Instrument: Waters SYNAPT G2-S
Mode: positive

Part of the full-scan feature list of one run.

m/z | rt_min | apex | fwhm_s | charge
256.130 | 0.71 | 8.0e2 | 8 | -
240.086 | 0.71 | 7.6e2 | 7 | -
202.107 | 0.71 | 7.4e2 | 4 | -
185.129 | 0.71 | 7.3e2 | 5 | -
315.155 | 0.71 | 6.7e2 | 5 | -
289.140 | 0.71 | 6.7e2 | 7 | -
307.095 | 0.71 | 6.7e2 | 7 | -
349.162 | 0.71 | 6.4e2 | 8 | -
515.144 | 0.71 | 6.0e2 | 9 | -
198.113 | 0.71 | 5.7e2 | 14 | -
359.193 | 0.71 | 4.1e2 | 7 | -
364.063 | 0.73 | 7.5e3 | 5 | -
290.123 | 0.73 | 7.5e3 | 7 | 1
138.055 | 0.73 | 6.0e3 | 4 | -
144.113 | 0.73 | 3.3e3 | 4 | -
215.139 | 0.73 | 3.2e3 | 5 | -
408.053 | 0.73 | 2.5e3 | 6 | -
243.098 | 0.73 | 2.1e3 | 5 | -
272.113 | 0.73 | 2.1e3 | 6 | -
381.117 | 0.73 | 1.8e3 | 3 | -
453.122 | 0.73 | 1.8e3 | 7 | -
166.087 | 0.73 | 1.8e3 | 5 | -
226.070 | 0.73 | 1.4e3 | 9 | -
319.160 | 0.73 | 1.3e3 | 7 | -
288.107 | 0.73 | 1.3e3 | 12 | -
197.092 | 0.73 | 1.2e3 | 8 | -
234.134 | 0.73 | 1.2e3 | 8 | -
393.100 | 0.73 | 1.2e3 | 6 | -
226.119 | 0.73 | 1.1e3 | 10 | -
246.133 | 0.73 | 1.1e3 | 5 | -
243.044 | 0.73 | 9.2e2 | 12 | -
267.097 | 0.73 | 9.0e2 | 4 | -
203.102 | 0.73 | 8.8e2 | 5 | -
224.139 | 0.73 | 7.8e2 | 6 | -
192.067 | 0.73 | 5.4e2 | 28 | -
251.069 | 0.73 | 4.6e2 | 7 | -
144.066 | 0.75 | 4.5e3 | 4 | -
289.055 | 0.75 | 3.5e3 | 5 | -
353.112 | 0.75 | 2.7e3 | 3 | -
303.155 | 0.75 | 2.5e3 | 4 | -
353.084 | 0.75 | 2.1e3 | 3 | -
135.029 | 0.75 | 1.7e3 | 8 | -
369.057 | 0.75 | 1.7e3 | 3 | -
146.081 | 0.75 | 1.6e3 | 5 | -
314.037 | 0.75 | 1.5e3 | 4 | -
383.229 | 0.75 | 1.5e3 | 4 | -
187.071 | 0.75 | 7.7e2 | 9 | -
169.061 | 0.76 | 6.2e3 | 4 | -
122.060 | 0.76 | 5.7e3 | 5 | -
241.129 | 0.76 | 4.6e3 | 6 | -
345.093 | 0.76 | 4.1e3 | 4 | -
208.064 | 0.76 | 3.9e3 | 6 | -
162.058 | 0.76 | 3.8e3 | 4 | -
227.103 | 0.76 | 3.7e3 | 13 | -
124.076 | 0.76 | 2.7e3 | 4 | -
533.221 | 0.76 | 2.3e3 | 7 | -
102.055 | 0.76 | 2.2e3 | 9 | -
246.109 | 0.76 | 1.7e3 | 6 | -
152.034 | 0.76 | 1.4e3 | 4 | -
244.129 | 0.76 | 1.2e3 | 8 | -
290.105 | 0.76 | 1.0e3 | 5 | -
134.060 | 0.76 | 9.9e2 | 7 | -
274.091 | 0.76 | 8.6e2 | 14 | -
179.118 | 0.76 | 8.1e2 | 11 | -
153.103 | 0.76 | 5.1e2 | 12 | -
342.118 | 0.78 | 7.2e3 | 3 | -
230.114 | 0.78 | 6.6e3 | 8 | -
327.011 | 0.78 | 4.6e3 | 6 | -
190.071 | 0.78 | 2.8e3 | 3 | -
172.061 | 0.78 | 2.7e3 | 4 | -
110.035 | 0.78 | 2.5e3 | 3 | -
127.061 | 0.78 | 2.4e3 | 3 | -
148.061 | 0.78 | 2.1e3 | 6 | -
231.145 | 0.78 | 1.5e3 | 8 | -
423.190 | 0.78 | 1.3e3 | 5 | -
135.006 | 0.78 | 1.2e3 | 4 | -
391.020 | 0.78 | 1.1e3 | 6 | -
242.102 | 0.78 | 1.1e3 | 10 | -
181.097 | 0.78 | 1.0e3 | 11 | -
292.139 | 0.78 | 8.6e2 | 5 | -
246.042 | 0.78 | 8.0e2 | 5 | -
232.118 | 0.78 | 6.5e2 | 12 | -
276.090 | 0.80 | 7.1e3 | 5 | -
311.037 | 0.80 | 7.0e3 | 6 | -
126.055 | 0.80 | 6.1e3 | 12 | -
240.096 | 0.80 | 4.6e3 | 6 | -
210.113 | 0.80 | 4.4e3 | 5 | -
496.165 | 0.80 | 4.2e3 | 4 | -
517.094 | 0.80 | 3.9e3 | 4 | -
312.111 | 0.80 | 3.7e3 | 5 | -
113.071 | 0.80 | 3.7e3 | 5 | -
115.087 | 0.80 | 3.7e3 | 5 | -
316.103 | 0.80 | 3.0e3 | 5 | -
501.121 | 0.80 | 3.0e3 | 5 | -
220.129 | 0.80 | 2.7e3 | 6 | -
218.114 | 0.80 | 2.6e3 | 5 | -
334.114 | 0.80 | 2.0e3 | 4 | -
192.102 | 0.80 | 1.5e3 | 5 | -
359.027 | 0.80 | 1.3e3 | 4 | -
183.077 | 0.80 | 1.1e3 | 8 | -
342.059 | 0.80 | 1.1e3 | 4 | -
303.120 | 0.80 | 9.7e2 | 6 | -
257.095 | 0.80 | 7.6e2 | 9 | -
198.991 | 0.80 | 5.3e2 | 6 | -
158.129 | 0.81 | 5.8e3 | 6 | -
227.091 | 0.81 | 4.3e3 | 5 | -
233.114 | 0.81 | 4.2e3 | 5 | -
171.113 | 0.81 | 4.2e3 | 4 | -
459.089 | 0.81 | 4.1e3 | 5 | -
443.116 | 0.81 | 3.9e3 | 5 | -
370.073 | 0.81 | 3.8e3 | 5 | -
165.065 | 0.81 | 2.9e3 | 5 | -
262.093 | 0.81 | 2.5e3 | 5 | -
240.134 | 0.81 | 2.4e3 | 7 | -
430.199 | 0.81 | 2.3e3 | 6 | -
184.097 | 0.81 | 1.6e3 | 5 | -
282.098 | 0.81 | 1.4e3 | 5 | -
140.119 | 0.81 | 1.4e3 | 7 | -
185.129 | 0.81 | 1.4e3 | 4 | -
177.055 | 0.81 | 1.3e3 | 7 | -
174.124 | 0.81 | 1.3e3 | 5 | -
209.080 | 0.81 | 1.1e3 | 7 | -
273.181 | 0.81 | 1.0e3 | 7 | -
136.040 | 0.81 | 9.1e2 | 10 | -
199.021 | 0.81 | 8.7e2 | 6 | -
206.049 | 0.81 | 5.7e2 | 15 | -
243.133 | 0.81 | 4.4e2 | 10 | -
184.108 | 0.84 | 7.5e3 | 5 | -
456.153 | 0.84 | 7.1e3 | 5 | 1
261.094 | 0.84 | 6.5e3 | 5 | -
474.163 | 0.84 | 5.9e3 | 4 | -
261.145 | 0.84 | 5.3e3 | 4 | -
205.137 | 0.84 | 4.4e3 | 4 | -
243.098 | 0.84 | 3.9e3 | 4 | -
227.066 | 0.84 | 3.5e3 | 7 | 1
184.060 | 0.84 | 3.2e3 | 7 | -
319.096 | 0.84 | 2.8e3 | 5 | -
166.050 | 0.84 | 2.7e3 | 6 | -
186.022 | 0.84 | 2.2e3 | 6 | -
253.082 | 0.84 | 2.0e3 | 5 | -
250.038 | 0.84 | 1.9e3 | 6 | -
275.160 | 0.84 | 1.7e3 | 5 | -
204.087 | 0.84 | 1.6e3 | 6 | -
140.035 | 0.84 | 1.5e3 | 7 | -
111.008 | 0.84 | 1.1e3 | 8 | -
245.120 | 0.84 | 5.4e2 | 8 | -
159.029 | 0.84 | 4.9e2 | 11 | -
314.123 | 0.86 | 7.7e3 | 7 | -
170.045 | 0.86 | 7.0e3 | 3 | -
124.040 | 0.86 | 6.3e3 | 5 | -
167.071 | 0.86 | 6.1e3 | 5 | -
180.052 | 0.86 | 6.0e3 | 5 | -
213.123 | 0.86 | 5.9e3 | 13 | -
210.038 | 0.86 | 5.2e3 | 3 | -
256.082 | 0.86 | 5.0e3 | 5 | -
399.068 | 0.86 | 4.0e3 | 4 | -
217.118 | 0.86 | 3.0e3 | 6 | -
245.149 | 0.86 | 2.9e3 | 5 | -
138.091 | 0.86 | 2.3e3 | 3 | -
378.139 | 0.86 | 2.0e3 | 6 | -
288.119 | 0.86 | 1.4e3 | 13 | -
243.145 | 0.86 | 1.4e3 | 5 | -
617.239 | 0.86 | 1.2e3 | 6 | -
180.113 | 0.86 | 1.0e3 | 4 | -
149.060 | 0.86 | 9.7e2 | 11 | -
200.038 | 0.88 | 4.9e3 | 4 | 1
326.123 | 0.88 | 4.1e3 | 5 | -
383.094 | 0.88 | 4.1e3 | 4 | -
218.048 | 0.88 | 3.9e3 | 4 | -
164.057 | 0.88 | 2.7e3 | 5 | -
112.039 | 0.88 | 2.0e3 | 17 | -
366.116 | 0.88 | 1.8e3 | 5 | -
223.108 | 0.88 | 1.7e3 | 7 | -
100.076 | 0.88 | 1.6e3 | 8 | -
220.082 | 0.88 | 1.5e3 | 4 | -
354.079 | 0.88 | 1.2e3 | 4 | -
306.154 | 0.88 | 1.0e3 | 8 | -
253.118 | 0.88 | 1.0e3 | 9 | -
275.124 | 0.88 | 9.8e2 | 6 | -
255.096 | 0.88 | 9.3e2 | 10 | -
201.956 | 0.88 | 6.2e2 | 9 | -
308.113 | 0.88 | 5.6e2 | 6 | -
202.071 | 0.88 | 5.5e2 | 19 | -
358.113 | 0.88 | 5.1e2 | 6 | -
197.129 | 0.88 | 4.1e2 | 23 | -
200.103 | 0.89 | 7.5e3 | 5 | -
216.033 | 0.89 | 7.2e3 | 3 | -
156.066 | 0.89 | 6.6e3 | 4 | -
215.103 | 0.89 | 6.5e3 | 7 | -
289.140 | 0.89 | 6.3e3 | 4 | -
122.025 | 0.89 | 4.3e3 | 9 | -
527.129 | 0.89 | 4.3e3 | 4 | -
284.024 | 0.89 | 3.4e3 | 5 | -
528.125 | 0.89 | 2.9e3 | 4 | -
275.007 | 0.89 | 2.7e3 | 4 | -
143.082 | 0.89 | 2.4e3 | 4 | -
156.981 | 0.89 | 2.1e3 | 4 | -
332.097 | 0.89 | 2.1e3 | 4 | -
225.085 | 0.89 | 2.0e3 | 4 | -
197.092 | 0.89 | 1.9e3 | 3 | -
347.155 | 0.89 | 1.7e3 | 3 | -
226.108 | 0.89 | 1.4e3 | 6 | -
548.107 | 0.89 | 1.3e3 | 7 | -
220.061 | 0.89 | 1.3e3 | 4 | -
200.128 | 0.89 | 1.0e3 | 3 | -
178.050 | 0.89 | 9.5e2 | 9 | -
370.053 | 0.89 | 9.5e2 | 5 | -
201.123 | 0.89 | 9.3e2 | 4 | -
260.059 | 0.91 | 5.9e3 | 4 | -
315.167 | 0.91 | 4.6e3 | 3 | -
208.063 | 0.91 | 3.1e3 | 8 | -
191.037 | 0.91 | 3.0e3 | 5 | -
119.016 | 0.91 | 2.7e3 | 4 | -
180.102 | 0.91 | 2.4e3 | 8 | -
134.082 | 0.91 | 2.1e3 | 6 | -
329.145 | 0.91 | 1.9e3 | 5 | -
143.034 | 0.91 | 1.7e3 | 5 | -
398.069 | 0.91 | 1.7e3 | 6 | -
223.020 | 0.91 | 1.7e3 | 4 | -
195.026 | 0.91 | 1.6e3 | 4 | -
400.086 | 0.91 | 1.5e3 | 5 | -
212.103 | 0.91 | 1.5e3 | 4 | -
190.051 | 0.91 | 7.6e2 | 9 | -
230.046 | 0.91 | 6.6e2 | 6 | -
256.118 | 0.91 | 5.1e2 | 7 | -
297.058 | 0.93 | 7.2e3 | 6 | 1
229.118 | 0.93 | 6.5e3 | 4 | 1
187.108 | 0.93 | 4.6e3 | 4 | -
113.024 | 0.93 | 3.8e3 | 5 | -
256.093 | 0.93 | 3.7e3 | 4 | -
183.066 | 0.93 | 3.6e3 | 4 | -
169.098 | 0.93 | 3.2e3 | 5 | -
269.111 | 0.93 | 3.0e3 | 5 | -
183.113 | 0.93 | 2.6e3 | 5 | -
124.076 | 0.93 | 2.4e3 | 4 | -
309.096 | 0.93 | 2.3e3 | 6 | 1
107.061 | 0.93 | 2.3e3 | 5 | -
145.050 | 0.93 | 2.1e3 | 9 | -
430.171 | 0.93 | 2.0e3 | 3 | -
176.092 | 0.93 | 1.8e3 | 6 | -
227.140 | 0.93 | 1.8e3 | 7 | -
137.071 | 0.93 | 1.7e3 | 5 | -
141.103 | 0.93 | 1.6e3 | 6 | -
285.087 | 0.93 | 1.5e3 | 3 | -
167.083 | 0.93 | 1.4e3 | 11 | -
108.045 | 0.93 | 1.2e3 | 5 | -
338.089 | 0.93 | 1.2e3 | 9 | -
165.103 | 0.93 | 5.1e2 | 5 | -
277.085 | 0.93 | 5.0e2 | 7 | -
371.055 | 0.93 | 4.6e2 | 8 | -
348.071 | 0.95 | 6.5e3 | 3 | -
286.140 | 0.95 | 3.2e3 | 4 | -
636.085 | 0.95 | 2.9e3 | 3 | -
158.082 | 0.95 | 2.6e3 | 4 | -
370.074 | 0.95 | 1.9e3 | 3 | -
228.086 | 0.95 | 1.8e3 | 5 | -
163.062 | 0.95 | 1.7e3 | 3 | -
621.142 | 0.95 | 1.6e3 | 4 | -
242.065 | 0.95 | 1.3e3 | 5 | -
483.084 | 0.95 | 1.3e3 | 7 | -
259.075 | 0.95 | 1.3e3 | 6 | -
278.124 | 0.95 | 1.3e3 | 4 | -
162.078 | 0.95 | 1.2e3 | 3 | -
605.168 | 0.95 | 1.2e3 | 3 | -
180.066 | 0.95 | 1.1e3 | 11 | -
224.103 | 0.95 | 7.8e2 | 6 | -
327.069 | 0.95 | 7.4e2 | 10 | -
355.064 | 0.95 | 6.5e2 | 8 | -
198.124 | 0.95 | 6.0e2 | 14 | -
170.013 | 0.95 | 5.8e2 | 5 | -
313.149 | 0.95 | 5.5e2 | 4 | -
222.079 | 0.95 | 4.6e2 | 15 | -
128.071 | 0.96 | 7.5e3 | 5 | -
421.084 | 0.96 | 4.6e3 | 4 | -
226.119 | 0.96 | 2.2e3 | 5 | -
110.060 | 0.96 | 2.0e3 | 5 | -
162.056 | 0.96 | 1.7e3 | 5 | -
186.076 | 0.96 | 1.7e3 | 5 | -
370.172 | 0.96 | 1.7e3 | 4 | -
196.097 | 0.96 | 1.4e3 | 5 | -
139.051 | 0.96 | 1.2e3 | 4 | -
465.075 | 0.96 | 1.2e3 | 4 | -
317.171 | 0.96 | 9.2e2 | 5 | -
207.113 | 0.96 | 8.3e2 | 5 | -
365.108 | 0.96 | 8.0e2 | 12 | -
298.974 | 0.96 | 5.9e2 | 8 | -
296.080 | 0.96 | 5.3e2 | 9 | -
271.092 | 0.96 | 4.3e2 | 6 | -
123.092 | 0.96 | 4.2e2 | 6 | -
443.069 | 0.96 | 3.5e2 | 6 | -
112.051 | 0.98 | 7.3e3 | 4 | -
304.103 | 0.98 | 7.1e3 | 4 | -
283.139 | 0.98 | 6.3e3 | 6 | -
142.050 | 0.98 | 2.9e3 | 3 | -
258.109 | 0.98 | 2.2e3 | 6 | -
143.082 | 0.98 | 1.3e3 | 5 | -
114.055 | 0.98 | 1.3e3 | 4 | -
178.099 | 0.98 | 1.0e3 | 8 | -
148.076 | 0.98 | 9.1e2 | 4 | -
241.130 | 0.98 | 6.2e2 | 4 | -
143.118 | 0.98 | 4.0e2 | 6 | -
303.112 | 1.00 | 4.3e3 | 3 | -
185.092 | 1.00 | 4.3e3 | 4 | -
303.992 | 1.00 | 4.2e3 | 3 | -
178.090 | 1.00 | 3.8e3 | 6 | -
319.966 | 1.00 | 3.8e3 | 3 | -
133.032 | 1.00 | 2.4e3 | 4 | -
167.081 | 1.00 | 2.4e3 | 5 | -
149.071 | 1.00 | 2.4e3 | 4 | -
198.075 | 1.00 | 2.0e3 | 8 | -
194.081 | 1.00 | 2.0e3 | 4 | -
311.124 | 1.00 | 1.9e3 | 6 | -
202.053 | 1.00 | 1.6e3 | 4 | -
211.108 | 1.00 | 1.6e3 | 8 | 1
166.072 | 1.00 | 1.4e3 | 4 | -
332.075 | 1.00 | 7.0e2 | 6 | -
389.168 | 1.00 | 6.1e2 | 6 | -
145.106 | 1.00 | 5.4e2 | 14 | -
244.154 | 1.01 | 3.4e3 | 3 | -
259.165 | 1.01 | 3.0e3 | 3 | -
215.139 | 1.01 | 2.7e3 | 5 | -
210.076 | 1.01 | 2.3e3 | 4 | -
311.135 | 1.01 | 1.9e3 | 5 | -
104.071 | 1.01 | 1.8e3 | 3 | -
343.063 | 1.01 | 1.7e3 | 9 | -
270.097 | 1.01 | 1.6e3 | 7 | -
132.102 | 1.01 | 1.5e3 | 4 | -
169.134 | 1.01 | 1.3e3 | 5 | -
180.088 | 1.01 | 1.0e3 | 4 | -
348.051 | 1.01 | 9.3e2 | 6 | -
196.058 | 1.01 | 7.1e2 | 3 | -
156.113 | 1.01 | 4.8e2 | 5 | -
369.042 | 1.01 | 4.1e2 | 9 | -
130.087 | 1.03 | 7.3e3 | 5 | -
172.097 | 1.03 | 7.2e3 | 4 | -
126.092 | 1.03 | 4.8e3 | 4 | -
225.123 | 1.03 | 3.3e3 | 4 | -
249.124 | 1.03 | 2.8e3 | 4 | -
154.086 | 1.03 | 2.6e3 | 7 | -
270.142 | 1.03 | 2.3e3 | 4 | -
185.042 | 1.03 | 1.8e3 | 4 | -
298.092 | 1.03 | 1.7e3 | 9 | -
270.109 | 1.03 | 1.5e3 | 5 | -
179.118 | 1.03 | 1.2e3 | 4 | -
119.036 | 1.03 | 1.1e3 | 4 | -
121.065 | 1.03 | 1.0e3 | 5 | -
240.087 | 1.03 | 1.0e3 | 6 | -
128.107 | 1.03 | 8.1e2 | 4 | -
164.107 | 1.03 | 7.4e2 | 3 | -
221.129 | 1.03 | 6.6e2 | 9 | -
260.112 | 1.03 | 4.4e2 | 11 | -
146.060 | 1.05 | 3.3e3 | 4 | -
526.127 | 1.05 | 2.6e3 | 4 | -
151.061 | 1.05 | 2.5e3 | 5 | -
237.087 | 1.05 | 2.4e3 | 3 | -
361.208 | 1.05 | 2.4e3 | 3 | -
340.063 | 1.05 | 2.1e3 | 4 | -
286.092 | 1.05 | 1.7e3 | 5 | -
229.032 | 1.05 | 1.6e3 | 3 | -
170.093 | 1.05 | 1.4e3 | 5 | -
140.035 | 1.05 | 9.0e2 | 7 | -
332.078 | 1.05 | 9.0e2 | 12 | -
297.107 | 1.05 | 8.3e2 | 5 | -
314.065 | 1.05 | 5.7e2 | 11 | -
269.163 | 1.05 | 3.5e2 | 6 | -
150.055 | 1.07 | 7.3e3 | 5 | -
616.257 | 1.07 | 2.5e3 | 5 | -
659.111 | 1.07 | 2.3e3 | 5 | -
215.103 | 1.07 | 1.9e3 | 5 | -
348.069 | 1.07 | 1.6e3 | 7 | -
134.028 | 1.07 | 1.4e3 | 7 | -
317.161 | 1.07 | 9.8e2 | 6 | -
267.096 | 1.07 | 9.7e2 | 6 | -
197.093 | 1.07 | 8.7e2 | 10 | -
227.052 | 1.07 | 5.2e2 | 14 | -
508.733 | 1.07 | 4.2e2 | 9 | 2
249.872 | 1.07 | 4.2e2 | 13 | -
186.076 | 1.08 | 2.9e3 | 7 | -
346.055 | 1.08 | 2.7e3 | 4 | -
135.030 | 1.08 | 2.3e3 | 4 | -
282.097 | 1.08 | 2.1e3 | 6 | -
144.066 | 1.08 | 1.9e3 | 6 | -
146.045 | 1.08 | 1.7e3 | 5 | -
202.107 | 1.08 | 8.7e2 | 7 | -
246.097 | 1.08 | 6.7e2 | 9 | -
108.045 | 1.11 | 5.2e3 | 5 | -
110.061 | 1.11 | 4.0e3 | 6 | -
132.102 | 1.11 | 3.6e3 | 5 | -
158.081 | 1.11 | 3.5e3 | 4 | -
168.065 | 1.11 | 2.9e3 | 6 | -
422.194 | 1.11 | 2.7e3 | 4 | -
302.182 | 1.11 | 2.5e3 | 4 | -
229.064 | 1.11 | 1.4e3 | 9 | -
369.115 | 1.11 | 7.8e2 | 7 | -
159.028 | 1.11 | 5.3e2 | 8 | -
195.077 | 1.13 | 6.7e3 | 3 | -
230.114 | 1.13 | 4.0e3 | 3 | -
127.039 | 1.13 | 3.6e3 | 7 | -
343.161 | 1.13 | 2.5e3 | 5 | -
126.055 | 1.13 | 2.2e3 | 8 | -
